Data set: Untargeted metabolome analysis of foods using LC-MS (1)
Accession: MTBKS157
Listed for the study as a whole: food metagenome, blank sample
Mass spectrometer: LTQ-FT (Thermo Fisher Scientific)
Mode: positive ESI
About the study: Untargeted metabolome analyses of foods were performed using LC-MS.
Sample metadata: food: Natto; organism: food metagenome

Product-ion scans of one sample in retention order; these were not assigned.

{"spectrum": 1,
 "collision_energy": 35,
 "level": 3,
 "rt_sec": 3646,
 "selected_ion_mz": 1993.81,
 "mass": [1790.050, 1844.024, 1852.698, 1853.677, 1895.242, 1906.051, 1919.005, 1937.999, 1940.704, 1941.866, 1944.602, 1949.478, 1958.864, 1960.553, 1965.558, 1966.300, 1967.423, 1969.528, 1972.478, 1973.778, 1974.643, 1977.971, 1980.280, 1983.211, 1984.310, 1985.750, 1989.187, 1991.938],
 "ab": [61, 98, 80, 52, 104, 166, 89, 162, 158, 66, 537, 56, 230, 106, 72, 56, 262, 188, 55, 209, 999, 144, 231, 120, 135, 53, 281, 65]}

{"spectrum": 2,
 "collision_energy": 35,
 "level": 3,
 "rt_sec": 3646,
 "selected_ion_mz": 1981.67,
 "mass": [1626.703, 1813.274, 1840.388, 1867.933, 1873.526, 1878.797, 1888.448, 1889.282, 1894.284, 1903.981, 1915.624, 1931.047, 1935.198, 1937.475, 1943.167, 1943.812, 1947.273, 1951.534, 1954.672, 1956.959, 1957.896, 1959.849, 1968.094, 1971.759, 1975.147, 1975.992, 1976.756, 1979.895],
 "ab": [52, 57, 39, 52, 83, 472, 68, 945, 59, 37, 110, 158, 77, 76, 999, 99, 109, 159, 47, 167, 443, 550, 91, 168, 44, 619, 43, 81]}

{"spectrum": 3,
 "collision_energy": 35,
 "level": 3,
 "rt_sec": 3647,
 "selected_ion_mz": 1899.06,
 "mass": [939.325, 1612.819, 1768.286, 1795.099, 1814.391, 1817.755, 1822.357, 1827.923, 1838.802, 1844.096, 1852.787, 1854.279, 1862.558, 1863.580, 1869.239, 1871.417, 1872.273, 1874.560, 1875.608, 1877.625, 1878.901, 1882.186, 1883.517, 1884.564, 1888.592, 1890.661],
 "ab": [33, 25, 64, 39, 23, 47, 26, 43, 24, 73, 34, 22, 530, 999, 27, 34, 32, 24, 156, 25, 156, 216, 155, 759, 233, 31]}

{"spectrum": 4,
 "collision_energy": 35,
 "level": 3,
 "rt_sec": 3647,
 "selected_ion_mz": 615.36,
 "mass": [187.076, 243.368, 260.774, 292.410, 333.218, 352.382, 361.470, 421.504, 439.708, 580.270, 597.555],
 "ab": [184, 880, 117, 70, 80, 98, 279, 999, 155, 238, 548]}

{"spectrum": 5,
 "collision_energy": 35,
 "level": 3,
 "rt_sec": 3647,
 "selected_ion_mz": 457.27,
 "mass": [201.302, 215.309, 245.146, 272.837, 297.290, 379.541, 381.313, 403.294, 421.081, 439.490],
 "ab": [100, 429, 109, 107, 513, 176, 264, 640, 275, 999]}

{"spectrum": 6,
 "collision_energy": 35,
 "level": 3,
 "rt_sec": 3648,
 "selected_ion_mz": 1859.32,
 "mass": [779.228, 939.836, 1451.562, 1656.385, 1687.807, 1711.596, 1726.704, 1728.859, 1766.625, 1769.043, 1774.074, 1781.761, 1790.224, 1802.455, 1813.573, 1822.423, 1826.547, 1828.122, 1835.736, 1839.468, 1843.049, 1843.733, 1844.674, 1849.799],
 "ab": [169, 243, 139, 100, 214, 93, 89, 127, 70, 331, 999, 55, 63, 63, 106, 552, 822, 93, 142, 70, 85, 124, 444, 154]}

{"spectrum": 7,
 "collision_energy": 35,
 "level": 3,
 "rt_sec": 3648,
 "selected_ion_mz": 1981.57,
 "mass": [1739.570, 1858.500, 1894.258, 1900.482, 1902.599, 1904.900, 1910.061, 1921.207, 1922.089, 1941.814, 1944.349, 1946.610, 1948.847, 1949.731, 1952.549, 1954.372, 1955.271, 1956.586, 1959.208, 1961.287, 1962.136, 1963.961, 1969.191, 1972.515, 1974.280, 1974.939, 1975.919, 1977.095],
 "ab": [113, 57, 30, 21, 79, 65, 59, 45, 129, 126, 55, 59, 779, 100, 117, 113, 181, 37, 784, 34, 43, 113, 40, 999, 98, 124, 27, 72]}

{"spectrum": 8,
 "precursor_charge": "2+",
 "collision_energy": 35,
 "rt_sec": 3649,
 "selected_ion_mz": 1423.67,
 "mass": [1842.721, 1872.666, 1873.873, 1880.185, 1882.023, 1883.544, 1887.593, 1895.998, 1900.618, 1907.477, 1913.346, 1919.673, 1922.193, 1933.445, 1939.531, 1943.340, 1955.908, 1958.837, 1962.818, 1964.494, 1966.320, 1967.395, 1974.078, 1978.674, 1979.586, 1982.112, 1992.245, 1993.237],
 "ab": [287, 205, 287, 367, 155, 686, 391, 243, 205, 221, 155, 376, 188, 393, 300, 171, 153, 795, 386, 261, 180, 194, 563, 999, 186, 913, 610, 355]}

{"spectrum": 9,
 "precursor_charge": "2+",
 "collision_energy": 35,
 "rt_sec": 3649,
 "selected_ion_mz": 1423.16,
 "mass": [1882.829, 1883.898, 1903.785, 1906.423, 1911.677, 1913.514, 1927.023, 1928.672, 1931.440, 1949.043, 1958.754, 1962.022, 1964.514, 1966.946, 1969.574, 1970.808, 1973.071, 1974.397, 1978.516, 1980.057, 1982.484, 1983.359, 1985.666, 1988.330, 1991.963, 1993.917, 1996.169, 1996.998],
 "ab": [183, 132, 111, 250, 108, 104, 124, 533, 622, 417, 380, 181, 663, 525, 102, 126, 118, 391, 304, 108, 240, 999, 540, 497, 176, 151, 185, 220]}

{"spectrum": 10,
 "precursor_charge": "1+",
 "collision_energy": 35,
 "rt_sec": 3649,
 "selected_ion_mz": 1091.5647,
 "mass": [621.094, 642.605, 649.859, 687.361, 716.977, 765.281, 828.945, 845.538, 846.537, 847.503, 848.658, 879.833, 959.375, 998.649, 1025.800],
 "ab": [100, 501, 883, 392, 304, 771, 999, 141, 338, 564, 571, 114, 736, 236, 377]}

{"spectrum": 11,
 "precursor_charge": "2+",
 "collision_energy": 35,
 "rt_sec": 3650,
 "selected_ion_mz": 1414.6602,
 "mass": [1823.567, 1851.056, 1853.485, 1865.902, 1888.358, 1906.607, 1909.951, 1911.700, 1921.992, 1924.156, 1927.204, 1933.817, 1935.815, 1937.364, 1940.526, 1945.279, 1956.629, 1966.265, 1975.079, 1978.172, 1981.920, 1983.701, 1985.356, 1986.462, 1990.498, 1994.690, 1997.030, 1999.127],
 "ab": [90, 135, 109, 72, 155, 568, 214, 105, 88, 56, 80, 74, 114, 151, 999, 165, 99, 139, 68, 247, 60, 81, 51, 511, 430, 58, 89, 70]}

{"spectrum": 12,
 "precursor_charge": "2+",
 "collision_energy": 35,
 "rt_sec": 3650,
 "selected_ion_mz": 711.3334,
 "mass": [355.393, 399.316, 409.504, 415.257, 440.035, 483.401, 536.046, 642.079, 688.575, 692.572, 693.594, 737.612, 738.313, 776.012, 784.595, 816.074, 834.654, 840.516, 872.910, 879.477, 881.183, 952.859, 969.097, 995.661, 1015.714, 1046.794, 1153.407, 1274.627],
 "ab": [178, 149, 241, 156, 238, 131, 217, 281, 158, 179, 579, 999, 685, 859, 543, 237, 135, 275, 287, 277, 164, 297, 195, 173, 414, 166, 123, 205]}

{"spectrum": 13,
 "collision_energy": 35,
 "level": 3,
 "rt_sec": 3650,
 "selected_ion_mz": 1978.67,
 "mass": [1637.365, 1888.572, 1889.260, 1901.258, 1905.552, 1907.835, 1908.512, 1913.806, 1915.651, 1916.768, 1920.356, 1928.569, 1936.389, 1937.470, 1938.879, 1944.930, 1946.374, 1947.310, 1949.481, 1951.349, 1952.339, 1953.169, 1958.762, 1961.854, 1963.278, 1966.907, 1975.162, 1976.233],
 "ab": [30, 217, 26, 55, 176, 61, 85, 30, 89, 73, 30, 70, 92, 87, 27, 34, 38, 87, 32, 165, 37, 39, 160, 117, 999, 46, 149, 62]}

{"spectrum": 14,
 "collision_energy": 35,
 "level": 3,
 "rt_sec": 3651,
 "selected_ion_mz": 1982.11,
 "mass": [1861.755, 1883.008, 1886.917, 1896.704, 1903.256, 1911.107, 1915.236, 1922.974, 1934.992, 1939.661, 1944.605, 1950.609, 1953.188, 1955.444, 1956.549, 1957.348, 1958.067, 1960.297, 1963.828, 1965.008, 1968.715, 1969.893, 1971.139, 1972.500, 1973.561, 1975.034, 1976.534, 1977.661],
 "ab": [302, 561, 245, 216, 646, 334, 433, 466, 928, 323, 222, 268, 226, 249, 524, 706, 999, 201, 242, 461, 466, 578, 513, 433, 192, 235, 246, 378]}

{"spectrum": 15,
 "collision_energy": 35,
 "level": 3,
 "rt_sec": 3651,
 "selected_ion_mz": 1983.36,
 "mass": [1839.846, 1849.098, 1870.763, 1883.246, 1896.296, 1899.369, 1904.087, 1907.609, 1920.632, 1925.928, 1928.056, 1931.395, 1938.668, 1940.709, 1942.183, 1943.258, 1953.534, 1957.269, 1960.534, 1962.856, 1963.931, 1969.673, 1972.697, 1974.642, 1977.918, 1979.787, 1981.281, 1983.353],
 "ab": [504, 75, 51, 99, 102, 86, 57, 139, 87, 265, 222, 239, 96, 57, 56, 349, 672, 215, 59, 193, 78, 326, 258, 999, 530, 714, 140, 51]}

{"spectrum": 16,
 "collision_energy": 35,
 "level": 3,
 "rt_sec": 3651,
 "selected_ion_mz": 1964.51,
 "mass": [1750.653, 1823.914, 1841.290, 1876.401, 1886.254, 1888.027, 1889.057, 1889.926, 1895.740, 1900.074, 1900.970, 1902.187, 1903.818, 1907.587, 1909.763, 1921.381, 1926.797, 1927.776, 1929.510, 1933.881, 1941.050, 1943.099, 1947.428, 1948.310, 1953.342, 1954.661, 1955.809, 1962.073],
 "ab": [33, 38, 41, 69, 999, 31, 57, 62, 84, 80, 184, 485, 243, 136, 95, 73, 835, 100, 211, 46, 77, 39, 256, 117, 34, 75, 42, 58]}

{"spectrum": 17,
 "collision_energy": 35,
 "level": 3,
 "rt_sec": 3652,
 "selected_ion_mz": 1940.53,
 "mass": [1644.997, 1720.779, 1733.704, 1795.287, 1797.817, 1798.708, 1809.894, 1819.747, 1822.314, 1827.038, 1829.994, 1846.897, 1859.350, 1873.456, 1884.790, 1890.553, 1892.193, 1897.170, 1902.973, 1905.993, 1907.191, 1910.839, 1918.156, 1920.428, 1923.286, 1926.685, 1934.026, 1935.073],
 "ab": [59, 326, 84, 51, 63, 54, 654, 64, 146, 93, 275, 209, 54, 90, 54, 98, 78, 168, 211, 999, 128, 78, 678, 97, 72, 245, 190, 75]}

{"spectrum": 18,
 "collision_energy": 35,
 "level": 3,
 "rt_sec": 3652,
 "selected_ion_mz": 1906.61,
 "mass": [1777.541, 1781.140, 1793.253, 1804.538, 1846.483, 1869.046, 1882.808, 1885.120, 1885.957, 1886.950, 1889.004, 1900.745, 1901.590],
 "ab": [101, 130, 23, 68, 398, 999, 79, 51, 174, 23, 52, 47, 54]}

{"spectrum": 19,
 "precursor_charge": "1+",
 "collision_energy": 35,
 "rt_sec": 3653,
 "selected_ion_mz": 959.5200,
 "mass": [329.832, 359.909, 575.462, 602.494, 616.368, 629.992, 638.738, 643.576, 688.522, 716.539, 732.659, 748.479, 756.425, 776.439, 780.724, 828.295, 829.375, 845.379, 846.524, 855.576, 865.671, 878.593, 879.897, 894.415, 896.741, 935.616, 941.769, 942.488],
 "ab": [148, 119, 121, 180, 145, 195, 282, 151, 120, 430, 118, 144, 146, 152, 118, 956, 999, 257, 334, 210, 396, 220, 473, 217, 108, 157, 256, 425]}

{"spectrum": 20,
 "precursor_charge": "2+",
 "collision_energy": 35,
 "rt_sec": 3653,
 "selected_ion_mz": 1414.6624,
 "mass": [1777.839, 1800.524, 1824.658, 1836.884, 1863.702, 1874.311, 1891.262, 1900.865, 1905.000, 1909.725, 1921.640, 1925.274, 1928.034, 1947.859, 1955.353, 1958.451, 1962.980, 1965.290, 1966.697, 1980.964, 1982.119, 1983.883, 1985.145, 1988.999, 1990.128, 1991.297, 1994.286, 1999.526],
 "ab": [36, 41, 64, 101, 129, 44, 86, 80, 81, 999, 128, 132, 150, 135, 42, 34, 48, 41, 168, 143, 69, 70, 51, 42, 294, 30, 543, 40]}

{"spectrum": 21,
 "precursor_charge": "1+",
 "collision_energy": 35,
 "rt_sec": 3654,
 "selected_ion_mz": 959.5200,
 "mass": [414.195, 523.405, 557.721, 579.903, 591.322, 598.927, 616.426, 620.533, 633.562, 637.260, 697.685, 699.512, 715.319, 717.466, 733.443, 795.393, 796.649, 814.472, 829.673, 846.567, 849.174, 875.395, 943.182, 943.893],
 "ab": [300, 148, 403, 150, 226, 132, 330, 136, 158, 250, 121, 150, 330, 82, 123, 92, 267, 291, 817, 146, 115, 200, 999, 104]}

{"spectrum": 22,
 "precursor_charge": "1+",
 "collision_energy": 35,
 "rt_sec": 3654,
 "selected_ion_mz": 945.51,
 "mass": [452.150, 520.153, 534.070, 538.190, 548.232, 576.670, 656.643, 667.376, 683.270, 698.152, 711.359, 778.441, 786.435, 814.927, 820.324, 825.289, 872.084, 879.651, 899.970],
 "ab": [382, 112, 314, 444, 391, 388, 779, 327, 999, 738, 186, 193, 341, 571, 182, 99, 130, 86, 242]}

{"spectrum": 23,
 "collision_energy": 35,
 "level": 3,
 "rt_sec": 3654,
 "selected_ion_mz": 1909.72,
 "mass": [1768.113, 1809.256, 1852.222, 1872.394, 1877.920, 1882.405, 1884.781, 1889.903, 1893.733, 1900.181, 1907.425],
 "ab": [43, 65, 67, 46, 999, 56, 20, 40, 200, 388, 146]}

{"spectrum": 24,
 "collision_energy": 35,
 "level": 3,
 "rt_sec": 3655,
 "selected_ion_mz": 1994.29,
 "mass": [1855.656, 1856.964, 1867.770, 1885.868, 1894.502, 1904.799, 1908.128, 1909.560, 1910.552, 1923.106, 1931.530, 1936.249, 1938.207, 1939.847, 1943.535, 1944.813, 1948.402, 1953.519, 1956.371, 1967.793, 1971.479, 1974.948, 1977.197, 1984.620, 1986.043, 1987.660, 1990.663, 1992.517],
 "ab": [88, 55, 87, 136, 611, 255, 152, 138, 54, 247, 57, 55, 156, 59, 139, 63, 62, 81, 289, 335, 434, 78, 118, 74, 68, 347, 999, 258]}

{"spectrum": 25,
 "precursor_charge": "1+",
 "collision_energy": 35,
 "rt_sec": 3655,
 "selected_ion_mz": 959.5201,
 "mass": [399.230, 568.297, 595.523, 601.314, 615.484, 620.550, 631.039, 680.834, 694.330, 698.305, 715.409, 731.591, 782.164, 795.492, 800.234, 803.602, 812.256, 812.952, 828.628, 836.403, 839.916, 877.660, 880.254, 899.622, 909.245, 920.656, 933.953, 942.373],
 "ab": [240, 204, 250, 432, 412, 169, 197, 172, 187, 246, 176, 197, 263, 237, 240, 300, 272, 194, 999, 256, 157, 241, 216, 159, 460, 204, 369, 364]}

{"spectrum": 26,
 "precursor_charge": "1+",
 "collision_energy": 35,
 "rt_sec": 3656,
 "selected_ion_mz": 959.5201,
 "mass": [428.453, 443.316, 457.521, 485.187, 503.345, 552.312, 616.512, 658.566, 712.854, 715.372, 729.014, 737.503, 741.837, 756.678, 771.635, 777.231, 784.509, 797.830, 811.827, 814.466, 828.460, 829.281, 849.706, 858.235, 906.116, 912.949, 941.514, 942.518],
 "ab": [169, 283, 258, 231, 375, 248, 169, 143, 248, 697, 211, 604, 257, 195, 204, 166, 338, 148, 171, 239, 999, 363, 202, 398, 423, 384, 561, 475]}

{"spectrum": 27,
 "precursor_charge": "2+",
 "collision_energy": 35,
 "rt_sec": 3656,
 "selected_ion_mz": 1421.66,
 "mass": [1804.738, 1823.607, 1859.090, 1884.239, 1903.937, 1908.488, 1914.269, 1921.936, 1935.129, 1937.116, 1949.638, 1950.774, 1959.096, 1960.591, 1966.263, 1969.692, 1982.078, 1982.816, 1985.127, 1985.883, 1987.757, 1989.423, 1991.732, 1993.509, 1995.212, 1996.629, 1998.131, 1998.967],
 "ab": [113, 195, 60, 100, 135, 83, 45, 253, 98, 227, 330, 93, 51, 62, 594, 75, 93, 999, 69, 162, 63, 53, 52, 65, 135, 374, 67, 68]}

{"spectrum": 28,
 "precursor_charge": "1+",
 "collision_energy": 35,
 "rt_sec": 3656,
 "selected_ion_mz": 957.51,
 "mass": [413.887, 419.362, 437.107, 534.223, 548.216, 574.443, 597.240, 650.444, 661.477, 697.478, 712.974, 717.647, 726.423, 739.043, 743.361, 753.875, 774.280, 778.257, 797.242, 808.154, 826.397, 835.565, 870.685, 913.223, 942.986],
 "ab": [152, 180, 170, 168, 352, 246, 197, 95, 130, 111, 465, 95, 134, 198, 276, 64, 377, 311, 178, 130, 274, 169, 240, 430, 999]}

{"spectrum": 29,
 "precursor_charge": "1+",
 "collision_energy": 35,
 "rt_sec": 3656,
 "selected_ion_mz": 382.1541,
 "mass": [182.056, 194.014, 250.080, 364.242],
 "ab": [40, 107, 999, 40]}

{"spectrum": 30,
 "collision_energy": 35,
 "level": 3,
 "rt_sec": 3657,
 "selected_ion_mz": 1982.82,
 "mass": [1783.655, 1823.956, 1847.662, 1853.508, 1861.231, 1884.989, 1898.118, 1903.131, 1909.201, 1915.691, 1924.403, 1929.045, 1932.917, 1934.768, 1942.355, 1943.502, 1951.123, 1954.641, 1958.165, 1959.189, 1960.071, 1961.439, 1968.668, 1970.915, 1973.297, 1978.411, 1980.267, 1980.919],
 "ab": [100, 81, 131, 54, 58, 72, 53, 211, 999, 48, 112, 46, 111, 163, 366, 76, 48, 393, 558, 91, 57, 169, 306, 113, 241, 93, 318, 54]}

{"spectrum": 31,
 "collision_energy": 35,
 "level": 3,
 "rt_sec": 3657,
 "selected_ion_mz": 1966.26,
 "mass": [1774.183, 1777.505, 1832.714, 1863.401, 1880.216, 1886.993, 1888.478, 1890.928, 1897.861, 1900.683, 1908.274, 1910.369, 1912.276, 1918.206, 1920.158, 1922.835, 1925.314, 1930.017, 1931.383, 1932.589, 1935.175, 1935.813, 1939.210, 1940.483, 1944.561, 1946.063, 1952.793, 1963.063],
 "ab": [272, 128, 87, 51, 52, 104, 83, 105, 70, 76, 183, 94, 169, 61, 238, 49, 242, 76, 334, 69, 107, 229, 141, 999, 109, 57, 99, 191]}

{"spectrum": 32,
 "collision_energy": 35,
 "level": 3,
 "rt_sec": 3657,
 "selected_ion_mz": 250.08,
 "mass": [182.018, 194.087],
 "ab": [820, 999]}

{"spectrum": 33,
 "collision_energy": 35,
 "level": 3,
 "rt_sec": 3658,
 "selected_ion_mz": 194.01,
 "mass": [81.070, 165.168],
 "ab": [300, 999]}

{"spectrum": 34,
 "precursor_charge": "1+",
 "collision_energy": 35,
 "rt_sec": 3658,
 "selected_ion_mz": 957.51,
 "mass": [354.140, 437.526, 439.257, 566.495, 573.398, 631.422, 655.427, 659.291, 667.440, 679.106, 700.239, 725.678, 766.269, 785.738, 811.506, 826.714, 840.333, 842.607, 844.516, 852.799, 864.315, 891.942, 913.214, 934.830, 938.703, 939.438, 943.486, 944.623],
 "ab": [332, 208, 431, 266, 204, 525, 204, 218, 312, 792, 454, 225, 278, 375, 609, 253, 400, 278, 909, 179, 469, 376, 368, 222, 510, 432, 999, 913]}

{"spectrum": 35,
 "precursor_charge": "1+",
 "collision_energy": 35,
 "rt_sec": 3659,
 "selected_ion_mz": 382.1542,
 "mass": [182.027, 194.000, 250.082, 364.434],
 "ab": [60, 90, 999, 29]}

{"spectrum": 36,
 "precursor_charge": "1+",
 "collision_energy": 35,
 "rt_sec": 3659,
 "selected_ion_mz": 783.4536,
 "mass": [266.323, 396.175, 423.277, 453.257, 497.696, 502.389, 503.070, 510.159, 521.405, 538.427, 557.620, 602.644, 604.364, 608.528, 652.385, 666.575, 680.877, 700.514, 702.741, 721.379, 737.493, 760.157, 765.368],
 "ab": [107, 147, 290, 161, 622, 105, 224, 195, 297, 288, 249, 149, 339, 633, 390, 104, 165, 767, 121, 194, 399, 525, 999]}

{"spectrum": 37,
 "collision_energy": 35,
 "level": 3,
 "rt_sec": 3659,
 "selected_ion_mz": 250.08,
 "mass": [182.074, 194.008],
 "ab": [874, 999]}

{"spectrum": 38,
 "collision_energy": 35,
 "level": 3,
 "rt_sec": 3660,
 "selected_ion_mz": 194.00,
 "mass": [98.218, 109.384, 159.870, 164.943, 167.223],
 "ab": [23, 45, 48, 999, 47]}

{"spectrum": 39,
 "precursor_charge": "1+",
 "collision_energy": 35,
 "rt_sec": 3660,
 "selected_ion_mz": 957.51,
 "mass": [275.097, 650.389, 682.435, 701.671, 709.335, 726.765, 728.119, 732.406, 754.229, 755.403, 763.724, 792.435, 793.130, 811.369, 821.063, 822.318, 825.428, 827.440, 842.796, 845.244, 864.926, 874.603, 881.216, 888.694, 890.852, 894.130, 939.114, 943.770],
 "ab": [178, 205, 378, 221, 251, 215, 195, 165, 285, 252, 603, 528, 405, 272, 275, 169, 343, 179, 406, 164, 453, 336, 199, 321, 310, 872, 275, 999]}

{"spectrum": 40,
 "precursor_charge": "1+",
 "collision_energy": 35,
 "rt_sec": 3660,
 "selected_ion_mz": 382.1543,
 "mass": [182.025, 194.080, 250.100, 364.339],
 "ab": [41, 73, 999, 23]}

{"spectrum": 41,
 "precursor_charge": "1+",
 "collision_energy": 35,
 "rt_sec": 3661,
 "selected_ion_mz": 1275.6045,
 "mass": [829.024, 883.513, 899.722, 913.555, 1112.988],
 "ab": [504, 999, 329, 590, 395]}

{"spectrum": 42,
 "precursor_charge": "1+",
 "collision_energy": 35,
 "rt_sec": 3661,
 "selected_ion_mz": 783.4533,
 "mass": [313.181, 369.148, 410.386, 425.783, 430.335, 463.176, 537.963, 545.445, 579.657, 615.394, 619.640, 627.210, 649.504, 651.626, 664.229, 668.111, 668.857, 703.316, 709.545, 718.067, 724.263, 729.604, 734.080, 754.234, 764.838, 765.502, 766.178, 772.058],
 "ab": [302, 295, 219, 278, 273, 292, 418, 999, 214, 659, 606, 219, 305, 572, 636, 809, 249, 249, 505, 521, 610, 699, 582, 375, 555, 273, 784, 403]}

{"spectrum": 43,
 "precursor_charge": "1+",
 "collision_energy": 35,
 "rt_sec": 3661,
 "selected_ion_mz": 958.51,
 "mass": [363.400, 486.490, 580.302, 614.507, 626.538, 673.362, 705.724, 739.338, 750.614, 792.934, 793.679, 799.309, 811.541, 823.717, 839.397, 852.359, 853.702, 856.832, 861.553, 914.613, 940.627, 944.922],
 "ab": [460, 195, 102, 999, 176, 115, 254, 228, 178, 530, 100, 120, 350, 559, 232, 254, 191, 687, 107, 267, 207, 418]}

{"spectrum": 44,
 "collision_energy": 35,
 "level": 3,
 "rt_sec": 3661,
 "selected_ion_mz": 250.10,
 "mass": [181.979, 193.956],
 "ab": [762, 999]}

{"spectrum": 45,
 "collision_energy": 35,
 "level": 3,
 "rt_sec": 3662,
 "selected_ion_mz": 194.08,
 "mass": [164.932],
 "ab": [999]}

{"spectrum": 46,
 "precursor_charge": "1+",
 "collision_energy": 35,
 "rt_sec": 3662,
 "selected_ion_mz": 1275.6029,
 "mass": [386.669, 863.417, 866.722, 883.636, 927.332, 980.796, 986.320, 996.389, 1030.429, 1055.196, 1126.575, 1143.226, 1143.856, 1150.665, 1159.580, 1188.597, 1250.480],
 "ab": [160, 318, 222, 65, 445, 374, 415, 92, 120, 856, 119, 424, 420, 645, 101, 999, 137]}

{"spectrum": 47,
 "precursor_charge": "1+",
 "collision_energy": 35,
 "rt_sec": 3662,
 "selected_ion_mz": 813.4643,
 "mass": [317.227, 329.081, 351.241, 409.075, 421.460, 437.701, 439.315, 457.321, 567.486, 579.495, 581.384, 596.554, 597.374, 603.446, 615.381, 633.009, 650.992, 681.603, 682.476, 736.736, 753.090, 755.935, 758.431, 764.368, 781.578, 794.823, 797.332, 800.727],
 "ab": [28, 31, 103, 31, 310, 41, 460, 783, 29, 201, 40, 40, 377, 28, 999, 261, 54, 68, 40, 63, 66, 35, 40, 29, 34, 42, 33, 64]}

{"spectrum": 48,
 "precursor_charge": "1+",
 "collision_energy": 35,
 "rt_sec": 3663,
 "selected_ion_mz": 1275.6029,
 "mass": [578.221, 699.454, 766.364, 866.875, 889.346, 916.082, 919.201, 948.326, 1001.324, 1003.318, 1031.277, 1032.729, 1065.581, 1072.618, 1082.987, 1093.997, 1104.087, 1126.450, 1144.183, 1144.851, 1146.181, 1158.662, 1176.659, 1188.452, 1230.439, 1257.526],
 "ab": [67, 176, 171, 150, 65, 115, 123, 159, 110, 179, 115, 169, 108, 319, 336, 77, 143, 171, 318, 368, 251, 71, 77, 69, 999, 72]}

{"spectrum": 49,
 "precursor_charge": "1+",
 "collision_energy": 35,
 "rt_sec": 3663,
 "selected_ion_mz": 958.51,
 "mass": [278.330, 378.302, 392.480, 445.398, 525.577, 536.173, 657.425, 718.272, 778.879, 786.746, 789.342, 810.531, 812.287, 896.753, 899.627, 931.860, 945.717],
 "ab": [275, 608, 424, 399, 180, 248, 230, 517, 362, 471, 351, 999, 422, 153, 302, 920, 919]}

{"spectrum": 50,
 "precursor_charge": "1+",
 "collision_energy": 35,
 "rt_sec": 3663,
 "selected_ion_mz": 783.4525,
 "mass": [238.267, 261.054, 376.231, 414.210, 457.206, 478.350, 479.203, 529.764, 588.031, 597.584, 608.376, 610.464, 615.427, 629.258, 636.564, 650.537, 663.623, 664.363, 667.492, 683.455, 699.460, 707.950, 708.732, 723.612, 724.628, 731.703, 755.662, 764.847],
 "ab": [543, 262, 339, 165, 347, 223, 458, 410, 899, 292, 292, 301, 483, 264, 484, 236, 221, 165, 177, 756, 316, 999, 298, 512, 183, 548, 226, 365]}

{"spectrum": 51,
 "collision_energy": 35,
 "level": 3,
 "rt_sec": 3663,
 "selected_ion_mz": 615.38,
 "mass": [162.186, 185.198, 289.188, 311.434, 339.440, 343.048, 360.972, 365.063, 381.201, 403.590, 419.499, 439.486, 535.373, 579.698, 597.471],
 "ab": [125, 106, 501, 215, 107, 125, 356, 206, 414, 116, 144, 369, 176, 400, 999]}
